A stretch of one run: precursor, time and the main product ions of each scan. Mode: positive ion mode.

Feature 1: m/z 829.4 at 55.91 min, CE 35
  250.1  483
  265.1  36
  291.0  36
  293.0  183
  310.2  50
  338.3  95
  355.1  40
  356.1  143
  429.2  39
  474.2  295
  483.3  58
  501.3  47
  723.5  999
  811.3  321

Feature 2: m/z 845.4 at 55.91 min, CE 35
  293.0  74
  307.1  89
  372.1  138
  386.2  103
  404.1  187
  454.2  80
  474.2  55
  499.3  94
  517.2  757
  635.3  168
  714.3  141
  732.2  999
  817.2  88
  827.3  275

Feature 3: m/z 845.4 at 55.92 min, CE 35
  307.2  122
  372.1  153
  386.2  133
  404.2  255
  454.1  103
  517.2  991
  518.2  283
  635.2  255
  636.2  123
  714.3  102
  732.2  999
  733.3  472
  827.3  251
  828.3  145

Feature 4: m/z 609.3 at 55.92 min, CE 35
  221.1  349
  225.0  282
  247.3  192
  253.1  521
  400.2  233
  416.9  124
  427.3  315
  431.6  182
  535.5  289
  545.2  240
  555.8  576
  563.2  157
  573.3  140
  591.3  999

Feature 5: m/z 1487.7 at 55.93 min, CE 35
  860.6  999

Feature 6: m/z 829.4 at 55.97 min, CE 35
  250.1  594
  251.0  85
  291.2  55
  293.0  197
  310.3  58
  338.2  107
  356.1  213
  474.1  360
  475.2  90
  483.3  66
  723.4  999
  724.4  394
  811.4  298
  812.4  175

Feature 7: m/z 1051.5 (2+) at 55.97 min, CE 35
  455.2  268
  469.6  379
  576.6  158
  647.5  232
  749.6  316
  750.4  469
  759.7  280
  777.6  231
  778.9  999
  845.4  196
  905.7  965
  1015.5  213
  1033.3  186
  1043.0  327

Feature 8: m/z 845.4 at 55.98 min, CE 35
  307.0  121
  372.2  167
  386.1  110
  404.2  202
  474.2  93
  499.3  95
  517.2  907
  518.3  261
  635.2  221
  714.3  101
  732.3  999
  733.3  485
  827.3  239
  828.4  137

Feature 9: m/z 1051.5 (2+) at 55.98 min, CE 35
  600.5  266
  621.6  190
  666.4  258
  674.4  191
  703.3  149
  747.3  478
  748.6  999
  777.3  200
  778.4  708
  903.7  225
  904.8  242
  906.2  423
  1033.2  140
  1036.4  403

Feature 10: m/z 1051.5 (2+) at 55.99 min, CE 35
  385.1  604
  423.0  289
  455.3  302
  620.3  400
  621.7  716
  634.7  386
  720.6  411
  747.3  414
  748.8  330
  778.4  425
  779.4  384
  906.6  534
  1657.6  399
  1671.3  999

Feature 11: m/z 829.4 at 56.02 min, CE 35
  250.1  604
  251.1  84
  293.0  211
  338.1  111
  355.1  54
  356.1  236
  474.2  468
  475.2  98
  483.3  59
  619.2  83
  723.3  999
  724.5  437
  811.3  279
  812.4  139

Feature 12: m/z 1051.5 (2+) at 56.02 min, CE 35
  306.0  673
  619.5  654
  621.1  314
  631.3  293
  633.7  630
  679.3  293
  777.3  387
  780.4  799
  905.7  999
  916.6  433
  1051.8  251
  1053.2  553

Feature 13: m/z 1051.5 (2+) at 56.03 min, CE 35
  457.0  465
  620.5  999
  621.7  717
  675.8  381
  679.7  587
  749.6  264
  777.5  565
  778.4  179
  779.4  296
  904.6  781
  905.9  651
  1051.8  846

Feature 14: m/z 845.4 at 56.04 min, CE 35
  293.0  91
  307.0  102
  372.2  171
  386.1  126
  404.2  208
  474.2  93
  517.2  891
  518.2  232
  635.2  232
  714.3  102
  732.2  999
  733.4  451
  827.3  269
  828.4  111

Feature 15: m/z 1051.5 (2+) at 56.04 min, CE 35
  354.4  164
  413.0  217
  619.4  395
  620.7  469
  621.6  332
  640.5  197
  777.6  638
  778.3  453
  905.8  175
  966.5  184
  986.3  999
  1034.9  280
  1054.2  196
  1493.7  363

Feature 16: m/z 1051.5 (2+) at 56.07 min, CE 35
  476.2  644
  502.4  382
  620.4  999
  629.9  267
  630.8  256
  747.2  799
  778.9  745
  779.9  635
  781.9  411
  837.4  343
  1051.7  194
  1054.1  264
  1492.5  410
  1512.8  303

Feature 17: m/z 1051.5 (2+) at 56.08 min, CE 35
  331.0  223
  350.3  192
  397.6  305
  548.3  280
  621.6  218
  629.3  999
  679.4  224
  685.6  223
  775.1  329
  777.0  223
  828.3  171
  905.2  408
  978.3  895
  1400.9  273

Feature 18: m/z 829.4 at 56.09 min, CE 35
  250.1  795
  251.1  90
  293.1  216
  310.2  71
  338.2  108
  356.1  302
  474.2  461
  475.2  147
  619.2  139
  667.4  109
  723.4  999
  724.3  445
  811.4  240
  812.3  202

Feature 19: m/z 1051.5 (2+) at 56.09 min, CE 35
  389.2  154
  619.4  244
  629.2  999
  630.6  389
  633.1  174
  676.2  241
  683.4  209
  719.4  222
  777.2  331
  837.4  423
  895.1  151
  905.9  427
  992.0  634
  1511.5  152

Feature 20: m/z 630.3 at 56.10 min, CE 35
  252.1  34
  270.1  67
  306.2  59
  414.3  242
  432.1  167
  450.3  358
  468.3  886
  594.3  597
  612.3  999

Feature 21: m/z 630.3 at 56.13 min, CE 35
  252.1  38
  270.1  64
  306.2  45
  414.3  258
  432.3  163
  450.3  382
  468.3  901
  594.2  616
  612.3  999

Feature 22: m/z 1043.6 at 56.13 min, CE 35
  376.3  192
  498.7  185
  699.7  302
  717.6  158
  827.5  134
  863.6  237
  879.5  157
  881.7  194
  897.5  374
  989.5  254
  997.7  261
  1007.3  171
  1025.3  999
  1026.0  199

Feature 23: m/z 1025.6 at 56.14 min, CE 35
  323.4  260
  429.4  484
  445.5  426
  459.5  249
  575.3  238
  591.4  270
  699.4  333
  717.6  647
  845.6  245
  861.3  370
  863.5  688
  879.5  999
  1007.4  699
  1025.7  261

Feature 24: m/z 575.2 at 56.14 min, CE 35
  177.0  356
  199.2  310
  227.0  256
  231.2  274
  239.3  296
  255.3  272
  293.1  282
  337.3  287
  351.3  286
  385.3  446
  393.3  407
  411.3  985
  429.4  648
  557.3  999

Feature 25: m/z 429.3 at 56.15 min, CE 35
  159.0  104
  199.1  90
  225.1  150
  227.1  243
  229.1  238
  253.1  163
  255.2  351
  265.3  179
  281.0  250
  283.1  999
  299.2  103
  365.3  234
  393.2  348
  411.2  872

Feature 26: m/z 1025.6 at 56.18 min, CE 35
  367.3  112
  429.4  208
  575.4  175
  591.2  174
  625.7  119
  663.5  127
  699.5  671
  717.5  180
  845.6  255
  861.3  279
  863.5  282
  879.4  971
  989.7  129
  1007.5  999

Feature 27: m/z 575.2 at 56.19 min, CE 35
  201.1  232
  223.3  238
  229.1  234
  241.3  224
  283.3  339
  295.1  239
  347.2  224
  365.3  244
  375.3  274
  393.2  274
  411.3  784
  429.3  999
  539.1  250
  557.4  863

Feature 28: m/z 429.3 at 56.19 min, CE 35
  159.0  154
  213.1  104
  225.2  136
  227.2  254
  229.2  137
  253.2  149
  255.1  288
  265.2  170
  281.2  151
  283.1  955
  299.1  211
  365.3  203
  393.4  379
  411.3  999

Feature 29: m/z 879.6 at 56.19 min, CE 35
  267.3  61
  283.3  81
  301.2  83
  411.4  77
  429.3  334
  553.5  140
  571.5  174
  591.3  465
  681.4  164
  699.5  427
  717.5  361
  733.3  89
  843.4  177
  861.4  999

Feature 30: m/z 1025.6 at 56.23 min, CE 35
  429.3  176
  553.4  168
  573.4  123
  591.4  277
  699.5  375
  717.3  218
  737.4  183
  827.5  148
  845.5  455
  861.5  350
  863.5  368
  879.5  999
  1007.5  998
  1025.5  150

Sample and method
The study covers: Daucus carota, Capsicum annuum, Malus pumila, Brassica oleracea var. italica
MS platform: LTQ-FT (Thermo Fisher Scientific)
Sample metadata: tissue: fruit; isolate: KDRI2022_SE62_KP008; organism: Capsicum annuum
Project: LC-MS analysis of 15 vegetables and fruits
Accession: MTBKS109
